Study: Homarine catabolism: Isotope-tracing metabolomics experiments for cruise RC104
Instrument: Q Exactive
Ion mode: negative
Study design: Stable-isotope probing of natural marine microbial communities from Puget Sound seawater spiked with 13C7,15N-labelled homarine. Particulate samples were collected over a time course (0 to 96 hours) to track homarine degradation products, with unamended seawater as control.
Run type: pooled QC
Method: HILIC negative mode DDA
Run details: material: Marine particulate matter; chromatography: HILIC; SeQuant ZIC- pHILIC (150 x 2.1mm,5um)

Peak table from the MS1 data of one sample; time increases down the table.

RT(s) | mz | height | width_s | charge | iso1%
518 | 83.024 | 3.4e5 | 26 | 1 | 3
518 | 132.056 | 2.8e5 | 36 | 1 | 8
518 | 91.029 | 2.5e5 | 42 | 1 | 7
518 | 145.051 | 1.9e5 | 22 | - | -
518 | 92.024 | 1.4e5 | 25 | - | -
522 | 214.081 | 1.3e5 | 10 | - | -
533 | 150.041 | 2.2e5 | 15 | 1 | 9
535 | 140.965 | 1.4e5 | 53 | - | -
536 | 90.970 | 5.3e5 | 89 | - | -
539 | 214.081 | 1.3e5 | 11 | - | -
541 | 165.893 | 1.6e5 | 7 | - | -
541 | 163.896 | 1.4e5 | 10 | - | -
549 | 61.000 | 2.2e5 | 24 | - | -
550 | 303.681 | 3.1e5 | 46 | - | -
550 | 214.079 | 1.4e5 | 34 | - | -
552 | 140.918 | 3.4e6 | 44 | - | -
552 | 62.996 | 2.5e6 | 144 | - | -
552 | 301.683 | 2.5e5 | 46 | - | -
553 | 80.916 | 1.6e7 | 44 | - | -
553 | 78.918 | 1.2e7 | 44 | - | -
553 | 142.916 | 3.5e6 | 45 | - | -
553 | 391.666 | 1.9e5 | 38 | 1 | 13
553 | 178.843 | 1.2e5 | 26 | - | -
554 | 377.603 | 2.6e5 | 31 | - | -
554 | 373.607 | 2.5e5 | 28 | - | -
554 | 262.738 | 1.6e5 | 17 | 1 | 13
555 | 61.995 | 3.0e6 | 172 | - | -
555 | 375.605 | 3.8e5 | 34 | - | -
555 | 389.668 | 2.0e5 | 38 | - | -
555 | 305.679 | 1.8e5 | 45 | - | -
555 | 61.017 | 1.4e5 | 9 | - | -
555 | 180.841 | 1.2e5 | 30 | - | -
556 | 107.035 | 3.2e5 | 16 | - | -
556 | 145.051 | 1.2e5 | 17 | - | -
559 | 61.987 | 2.4e6 | 46 | - | -
559 | 296.686 | 9.2e5 | 42 | - | -
559 | 294.688 | 9.1e5 | 42 | - | -
559 | 224.762 | 2.9e5 | 56 | - | -
559 | 298.684 | 2.9e5 | 42 | - | -
559 | 292.690 | 2.7e5 | 44 | - | -
559 | 220.766 | 1.7e5 | 36 | - | -
559 | 61.115 | 1.2e5 | 21 | - | -
564 | 222.764 | 3.8e5 | 54 | - | -
568 | 61.001 | 1.9e5 | 11 | - | -
569 | 306.678 | 1.9e5 | 50 | - | -
570 | 106.040 | 1.5e6 | 36 | - | -
570 | 132.056 | 2.3e5 | 9 | - | -
571 | 107.035 | 3.0e5 | 15 | - | -
573 | 114.055 | 1.3e5 | 15 | - | -
573 | 61.017 | 1.3e5 | 9 | - | -
576 | 184.822 | 2.4e5 | 60 | - | -
576 | 304.680 | 2.1e5 | 51 | - | -
576 | 220.766 | 1.5e5 | 18 | - | -
576 | 61.115 | 1.4e5 | 8 | - | -
579 | 180.826 | 2.8e5 | 61 | - | -
581 | 302.683 | 1.7e5 | 48 | - | -
581 | 61.001 | 1.6e5 | 5 | - | -
582 | 182.824 | 5.1e5 | 61 | - | -
584 | 61.001 | 1.9e5 | 17 | - | -
585 | 74.993 | 4.9e5 | 101 | - | -
585 | 152.995 | 4.7e5 | 37 | - | -
587 | 214.081 | 1.5e5 | 41 | - | -
589 | 250.739 | 3.7e5 | 11 | - | -
589 | 252.736 | 2.5e5 | 11 | - | -
589 | 241.758 | 1.9e5 | 10 | - | -
589 | 248.741 | 1.6e5 | 12 | - | -
590 | 90.970 | 6.6e5 | 61 | - | -
590 | 243.755 | 1.3e5 | 11 | - | -
592 | 204.791 | 3.3e5 | 17 | - | -
592 | 61.001 | 1.7e5 | 12 | - | -
593 | 206.789 | 4.1e5 | 15 | - | -
593 | 176.817 | 1.3e5 | 20 | - | -
596 | 195.810 | 6.9e5 | 31 | - | -
596 | 208.786 | 2.2e5 | 16 | - | -
596 | 178.815 | 1.5e5 | 19 | - | -
596 | 145.051 | 1.2e5 | 8 | - | -
597 | 61.115 | 1.2e5 | 16 | - | -
599 | 209.949 | 6.1e5 | 16 | 1 | 12
599 | 199.804 | 4.4e5 | 32 | - | -
601 | 61.987 | 1.8e6 | 6 | - | -
601 | 62.996 | 1.8e6 | 99 | - | -
601 | 197.807 | 9.1e5 | 31 | - | -
602 | 182.929 | 1.1e6 | 20 | 1 | 12
608 | 172.841 | 2.9e5 | 18 | 1 | 13
608 | 138.875 | 1.2e5 | 15 | - | -
609 | 174.839 | 3.2e5 | 18 | 1 | 14
610 | 132.867 | 3.9e5 | 27 | - | -
610 | 164.838 | 1.6e5 | 8 | - | -
611 | 61.000 | 1.6e5 | 12 | - | -
611 | 136.876 | 1.5e5 | 30 | - | -
611 | 134.865 | 1.2e5 | 89 | - | -
613 | 158.908 | 1.6e5 | 28 | - | -
613 | 138.875 | 1.5e5 | 14 | - | -
615 | 155.001 | 1.5e6 | 30 | 1 | 3
615 | 164.838 | 1.5e5 | 10 | - | -
620 | 127.050 | 1.8e5 | 15 | 1 | 7
621 | 148.863 | 1.2e5 | 6 | - | -
622 | 70.945 | 2.7e5 | 11 | - | -
629 | 154.017 | 2.7e5 | 8 | - | -
631 | 94.924 | 4.7e5 | 50 | - | -
632 | 148.863 | 1.5e5 | 10 | - | -
637 | 87.971 | 1.5e5 | 28 | - | -
639 | 289.070 | 6.9e5 | 17 | 1 | 10
639 | 107.035 | 1.7e5 | 5 | - | -
639 | 74.939 | 1.6e5 | 46 | - | -
639 | 248.051 | 1.5e5 | 54 | - | -
641 | 70.945 | 8.6e5 | 45 | - | -
644 | 72.942 | 7.5e5 | 46 | - | -
650 | 117.018 | 4.0e5 | 51 | 1 | 5
651 | 61.987 | 7.1e6 | 45 | - | -
654 | 148.863 | 2.2e5 | 25 | - | -
656 | 167.012 | 2.0e5 | 36 | - | -
659 | 245.043 | 7.6e5 | 24 | 1 | 7
659 | 128.899 | 2.3e5 | 59 | - | -
661 | 94.924 | 4.7e5 | 13 | - | -
662 | 154.017 | 5.4e5 | 36 | - | -
662 | 164.839 | 1.3e5 | 6 | - | -
662 | 167.078 | 1.3e5 | 23 | - | -
664 | 92.927 | 6.9e5 | 71 | - | -
664 | 135.029 | 4.4e5 | 34 | 1 | 5
666 | 106.040 | 1.3e6 | 5 | 1 | 5
666 | 83.024 | 2.7e5 | 6 | - | -
666 | 107.035 | 1.9e5 | 5 | - | -
666 | 132.056 | 1.4e5 | 5 | - | -
666 | 92.024 | 1.2e5 | 5 | - | -
667 | 144.869 | 8.0e5 | 57 | - | -
667 | 126.902 | 3.6e5 | 58 | - | -
668 | 96.969 | 1.6e7 | 63 | - | -
668 | 98.966 | 6.4e6 | 63 | - | -
668 | 112.922 | 4.1e5 | 61 | - | -
670 | 146.866 | 8.1e5 | 57 | - | -
671 | 130.888 | 6.7e6 | 65 | 1 | 10
671 | 128.891 | 5.8e6 | 65 | 1 | 12
671 | 148.863 | 2.5e5 | 18 | - | -
671 | 88.003 | 1.4e5 | 57 | - | -
673 | 110.925 | 5.7e5 | 58 | 1 | 15
673 | 97.972 | 1.7e5 | 60 | - | -
674 | 159.905 | 3.5e5 | 26 | - | -
674 | 134.883 | 3.5e5 | 30 | 1 | 7
674 | 61.000 | 1.3e5 | 5 | - | -
675 | 92.959 | 2.8e5 | 69 | - | -
675 | 108.936 | 2.4e5 | 48 | - | -
676 | 155.910 | 2.1e6 | 35 | 1 | 12
676 | 215.032 | 4.3e5 | 19 | 1 | 8
677 | 134.894 | 3.0e5 | 90 | - | -
679 | 160.841 | 2.2e6 | 25 | - | -
679 | 162.838 | 2.2e6 | 25 | 1 | 2
679 | 182.929 | 8.6e5 | 8 | 1 | 11
679 | 168.835 | 1.8e5 | 15 | - | -
679 | 61.001 | 1.5e5 | 18 | - | -
680 | 197.807 | 1.1e6 | 10 | 1 | 3
680 | 195.810 | 8.2e5 | 10 | 1 | 2
680 | 132.867 | 3.7e5 | 64 | - | -
680 | 170.832 | 3.0e5 | 13 | 1 | 7
680 | 209.949 | 2.4e5 | 5 | - | -
680 | 134.864 | 2.2e5 | 87 | - | -
682 | 115.003 | 1.7e5 | 45 | - | -
688 | 74.993 | 8.5e5 | 62 | - | -
691 | 76.969 | 2.3e5 | 28 | - | -
692 | 94.979 | 3.6e6 | 33 | - | -
692 | 61.987 | 3.0e6 | 131 | - | -
692 | 172.957 | 1.2e5 | 18 | - | -
693 | 95.979 | 1.8e5 | 29 | - | -
693 | 75.993 | 1.2e5 | 191 | - | -
695 | 124.006 | 1.3e6 | 18 | 1 | 2
697 | 91.029 | 1.2e5 | 12 | - | -
698 | 128.031 | 2.1e5 | 18 | - | -
699 | 214.081 | 1.2e5 | 23 | - | -
702 | 132.983 | 2.4e5 | 186 | - | -
704 | 165.019 | 3.4e5 | 18 | 1 | 8
704 | 121.028 | 1.6e5 | 29 | 1 | 11
711 | 145.061 | 1.6e5 | 17 | 1 | 7
713 | 107.035 | 2.2e5 | 15 | - | -
716 | 214.081 | 1.4e5 | 36 | - | -
719 | 132.056 | 1.5e5 | 13 | - | -
719 | 76.990 | 1.3e5 | 194 | - | -
732 | 206.952 | 1.3e5 | 60 | - | -
742 | 214.048 | 2.7e5 | 16 | 1 | 9
742 | 186.025 | 1.5e5 | 21 | 1 | 12
743 | 128.034 | 2.6e5 | 18 | 1 | 8
743 | 152.059 | 1.3e5 | 18 | - | -
743 | 202.003 | 1.3e5 | 19 | 1 | 9
745 | 146.045 | 2.6e6 | 18 | 1 | 7
745 | 102.055 | 3.0e5 | 18 | 1 | 7
746 | 151.062 | 1.6e5 | 17 | - | -
746 | 147.042 | 1.2e5 | 18 | 1 | 16
747 | 214.081 | 1.2e5 | 12 | - | -
752 | 317.055 | 7.3e5 | 15 | 1 | 10
752 | 61.001 | 1.2e5 | 24 | - | -
755 | 61.995 | 1.7e6 | 88 | - | -
757 | 214.081 | 1.5e5 | 8 | - | -
762 | 132.029 | 3.6e5 | 20 | - | -
772 | 171.006 | 2.4e5 | 21 | - | -
776 | 117.018 | 2.3e5 | 20 | 1 | 6
781 | 145.051 | 1.2e5 | 9 | - | -
782 | 107.035 | 3.7e5 | 9 | 1 | 4
782 | 132.056 | 2.3e5 | 12 | - | -
786 | 214.081 | 1.3e5 | 22 | - | -
788 | 145.013 | 1.3e5 | 19 | - | -
788 | 206.952 | 1.3e5 | 111 | - | -
798 | 74.993 | 8.1e5 | 133 | - | -
799 | 148.961 | 3.8e5 | 122 | - | -
802 | 61.001 | 1.2e5 | 34 | - | -
803 | 103.002 | 1.6e5 | 25 | - | -
808 | 214.081 | 1.4e5 | 11 | - | -
812 | 133.013 | 6.0e5 | 19 | 1 | 5
812 | 165.018 | 2.6e5 | 18 | 1 | 12
819 | 214.081 | 1.2e5 | 12 | - | -
824 | 214.081 | 1.2e5 | 16 | - | -
835 | 156.942 | 2.1e5 | 111 | - | -
845 | 90.970 | 2.2e6 | 193 | - | -
847 | 145.051 | 1.2e5 | 22 | - | -
853 | 140.965 | 1.4e5 | 112 | - | -
854 | 61.987 | 1.4e6 | 12 | - | -
854 | 214.081 | 1.2e5 | 19 | - | -
864 | 61.987 | 1.5e6 | 5 | - | -
864 | 94.992 | 1.2e5 | 65 | - | -
869 | 106.040 | 1.7e6 | 7 | - | -
869 | 107.035 | 3.8e5 | 7 | - | -
869 | 145.051 | 1.9e5 | 5 | - | -
869 | 136.050 | 1.3e5 | 5 | - | -
869 | 120.055 | 1.2e5 | 6 | - | -
871 | 83.024 | 3.6e5 | 8 | - | -
872 | 61.987 | 3.0e6 | 8 | - | -
872 | 96.941 | 3.5e5 | 4 | - | -
872 | 98.965 | 3.1e5 | 8 | - | -
872 | 103.998 | 2.2e5 | 81 | - | -
873 | 136.939 | 9.2e5 | 37 | - | -
874 | 61.001 | 6.0e5 | 13 | - | -
874 | 214.081 | 3.0e5 | 18 | - | -
875 | 152.917 | 9.8e5 | 35 | - | -
875 | 96.978 | 6.2e5 | 7 | - | -
875 | 61.115 | 4.4e5 | 21 | - | -
875 | 213.074 | 3.0e5 | 40 | - | -
875 | 61.036 | 2.3e5 | 19 | - | -
875 | 214.079 | 2.1e5 | 12 | - | -
875 | 138.937 | 1.4e5 | 8 | - | -
875 | 157.015 | 1.3e5 | 9 | - | -
875 | 61.995 | 7.2e6 | 32 | - | -
875 | 216.896 | 7.0e5 | 27 | - | -
875 | 96.713 | 6.6e5 | 15 | - | -
876 | 330.842 | 1.7e6 | 15 | - | -
876 | 97.009 | 8.0e5 | 11 | - | -
876 | 96.974 | 5.3e5 | 11 | - | -
876 | 435.920 | 5.1e5 | 14 | - | -
876 | 61.017 | 4.6e5 | 12 | - | -
876 | 96.870 | 3.9e5 | 14 | - | -
876 | 314.877 | 3.6e5 | 16 | - | -
876 | 97.047 | 2.5e5 | 13 | - | -
876 | 82.040 | 2.4e5 | 10 | - | -
876 | 198.918 | 2.4e5 | 13 | - | -
876 | 390.862 | 2.1e5 | 11 | - | -
876 | 61.037 | 1.8e5 | 16 | - | -
877 | 314.864 | 1.7e6 | 16 | - | -
877 | 96.976 | 1.2e6 | 9 | - | -
877 | 97.205 | 1.1e6 | 11 | - | -
877 | 96.713 | 1.1e6 | 9 | - | -
877 | 96.908 | 6.9e5 | 8 | - | -
877 | 96.944 | 5.2e5 | 5 | - | -
877 | 428.809 | 2.3e5 | 14 | - | -
877 | 96.913 | 2.0e5 | 17 | - | -
877 | 96.937 | 1.7e5 | 7 | - | -
877 | 81.952 | 1.7e5 | 11 | - | -
877 | 96.915 | 1.6e5 | 11 | - | -
878 | 176.916 | 1.7e6 | 15 | - | -
878 | 316.861 | 3.6e5 | 17 | - | -
878 | 194.977 | 1.6e5 | 16 | - | -
878 | 117.018 | 1.5e5 | 21 | - | -
880 | 96.959 | 8.3e8 | 17 | 1 | 0
880 | 97.958 | 6.8e6 | 13 | - | -
880 | 79.956 | 1.9e6 | 15 | - | -
880 | 195.926 | 1.7e6 | 16 | - | -
880 | 97.963 | 1.4e6 | 16 | - | -
880 | 61.996 | 7.7e5 | 29 | - | -
880 | 100.959 | 3.5e5 | 10 | - | -
880 | 215.074 | 3.0e5 | 46 | - | -
880 | 332.838 | 2.4e5 | 16 | - | -
880 | 198.927 | 2.2e5 | 8 | - | -
880 | 194.927 | 1.2e8 | 16 | 1 | 0
880 | 412.832 | 3.1e5 | 16 | - | -
880 | 315.865 | 3.1e5 | 12 | - | -
880 | 95.951 | 3.0e5 | 8 | - | -
880 | 294.891 | 2.1e5 | 14 | - | -
880 | 103.998 | 2.0e5 | 13 | - | -
880 | 255.233 | 1.8e5 | 30 | - | -
880 | 197.922 | 1.4e5 | 9 | - | -
882 | 62.996 | 5.4e6 | 36 | - | -
882 | 292.895 | 1.4e6 | 11 | - | -
882 | 96.976 | 1.4e6 | 11 | - | -
882 | 96.941 | 1.3e6 | 11 | - | -
882 | 216.909 | 1.3e6 | 23 | - | -
882 | 96.947 | 3.1e5 | 17 | - | -
882 | 174.937 | 2.8e5 | 20 | - | -
882 | 84.008 | 2.6e5 | 12 | - | -
882 | 97.026 | 1.8e5 | 15 | - | -
882 | 61.115 | 1.6e5 | 7 | - | -
883 | 97.047 | 3.7e5 | 17 | - | -
883 | 75.008 | 2.1e5 | 21 | - | -
883 | 100.954 | 2.0e5 | 8 | - | -
884 | 96.975 | 1.1e6 | 5 | - | -
884 | 232.874 | 7.1e5 | 27 | - | -
884 | 61.001 | 6.7e5 | 15 | - | -
884 | 83.024 | 4.9e5 | 7 | - | -
884 | 97.206 | 3.7e5 | 10 | - | -
884 | 96.948 | 2.4e5 | 10 | - | -
885 | 96.945 | 4.7e5 | 10 | - | -
885 | 98.965 | 1.0e6 | 12 | - | -
885 | 96.942 | 8.9e5 | 12 | - | -
886 | 61.987 | 2.9e6 | 14 | - | -
886 | 96.969 | 1.7e6 | 6 | - | -
886 | 96.977 | 8.9e5 | 4 | - | -
887 | 106.040 | 2.3e6 | 4 | - | -
887 | 96.942 | 7.8e5 | 6 | - | -
887 | 107.035 | 6.6e5 | 11 | - | -
887 | 61.001 | 6.4e5 | 4 | - | -
887 | 109.040 | 4.3e5 | 9 | - | -
887 | 132.056 | 4.0e5 | 8 | - | -
887 | 198.927 | 1.7e5 | 6 | - | -
888 | 215.010 | 1.5e5 | 10 | - | -
889 | 88.987 | 4.8e5 | 22 | - | -
889 | 214.081 | 1.9e5 | 33 | - | -
889 | 138.936 | 1.6e5 | 10 | - | -
890 | 96.968 | 2.2e6 | 22 | - | -
890 | 96.976 | 5.8e5 | 9 | - | -
890 | 61.000 | 4.9e5 | 14 | - | -
891 | 61.017 | 3.1e5 | 9 | - | -
892 | 118.941 | 5.6e5 | 39 | - | -
892 | 205.159 | 1.5e5 | 18 | - | -
895 | 61.017 | 3.6e5 | 3 | - | -
896 | 138.937 | 1.4e5 | 12 | - | -
897 | 61.987 | 3.3e6 | 16 | - | -
897 | 96.968 | 1.6e6 | 15 | - | -
897 | 98.965 | 6.2e5 | 6 | - | -
899 | 61.017 | 1.6e5 | 5 | - | -
902 | 98.965 | 5.4e5 | 7 | - | -
902 | 96.977 | 1.7e5 | 11 | - | -
902 | 96.941 | 1.7e5 | 7 | - | -
907 | 191.019 | 1.4e5 | 11 | - | -
910 | 98.966 | 3.7e5 | 11 | - | -
910 | 94.992 | 1.7e5 | 17 | - | -
911 | 74.993 | 5.4e5 | 19 | - | -
915 | 145.051 | 1.5e5 | 5 | - | -
916 | 74.993 | 5.3e5 | 13 | - | -
916 | 107.035 | 4.4e5 | 7 | - | -
924 | 98.966 | 3.0e5 | 42 | - | -
927 | 61.987 | 1.0e6 | 6 | - | -
927 | 145.051 | 1.2e5 | 10 | - | -
947 | 145.051 | 1.7e5 | 12 | - | -
948 | 61.987 | 1.2e6 | 18 | - | -
960 | 145.051 | 1.6e5 | 15 | - | -
963 | 98.966 | 2.0e5 | 70 | - | -
968 | 61.987 | 1.1e6 | 24 | - | -
968 | 214.081 | 1.2e5 | 22 | - | -
971 | 61.995 | 1.3e6 | 5 | - | -
982 | 145.051 | 2.0e5 | 9 | - | -
982 | 92.024 | 1.7e5 | 43 | - | -
982 | 131.035 | 1.2e5 | 13 | - | -
986 | 61.987 | 1.0e6 | 31 | - | -
993 | 145.051 | 1.4e5 | 10 | - | -
1001 | 145.051 | 2.0e5 | 8 | 1 | 8
1006 | 214.081 | 1.2e5 | 31 | - | -
1022 | 61.987 | 9.7e5 | 9 | - | -
1023 | 116.927 | 1.7e5 | 42 | - | -
1023 | 131.035 | 1.3e5 | 4 | - | -
1033 | 214.081 | 1.2e5 | 33 | - | -
1036 | 74.993 | 6.3e5 | 177 | - | -
1051 | 214.081 | 1.3e5 | 10 | - | -
1054 | 61.987 | 9.9e5 | 34 | - | -
1065 | 131.035 | 1.2e5 | 13 | - | -
1068 | 145.051 | 2.1e5 | 13 | - | -
1068 | 61.001 | 1.2e5 | 37 | - | -
1069 | 61.987 | 9.2e5 | 14 | 1 | 1
1069 | 148.051 | 1.6e5 | 89 | - | -
1071 | 214.080 | 1.2e5 | 16 | - | -
1083 | 94.979 | 8.1e5 | 30 | - | -
1085 | 61.987 | 9.9e5 | 16 | - | -
1087 | 214.081 | 1.3e5 | 18 | - | -
1096 | 132.983 | 1.5e5 | 167 | - | -
1101 | 61.987 | 8.6e5 | 14 | - | -
1110 | 214.081 | 1.4e5 | 19 | - | -
1111 | 61.001 | 1.2e5 | 4 | - | -
1114 | 61.987 | 1.0e6 | 31 | - | -
1119 | 74.993 | 6.1e5 | 67 | - | -
1122 | 214.081 | 1.3e5 | 12 | - | -
1130 | 61.001 | 1.2e5 | 23 | - | -
1138 | 131.035 | 1.3e5 | 14 | 1 | 7
1144 | 61.987 | 9.8e5 | 8 | - | -
1146 | 132.983 | 1.4e5 | 162 | - | -
1151 | 96.959 | 6.2e5 | 7 | - | -
1154 | 131.035 | 1.8e5 | 13 | - | -
1158 | 61.987 | 8.3e5 | 17 | - | -
1158 | 214.081 | 1.2e5 | 8 | - | -
1168 | 61.987 | 8.8e5 | 21 | - | -
1176 | 131.035 | 1.6e5 | 20 | - | -
1189 | 94.979 | 8.3e5 | 136 | - | -
1192 | 61.987 | 8.8e5 | 9 | - | -
1192 | 130.040 | 1.4e5 | 65 | - | -
1195 | 214.081 | 1.3e5 | 18 | - | -
1196 | 61.001 | 1.3e5 | 21 | - | -
1200 | 61.987 | 9.0e5 | 5 | - | -
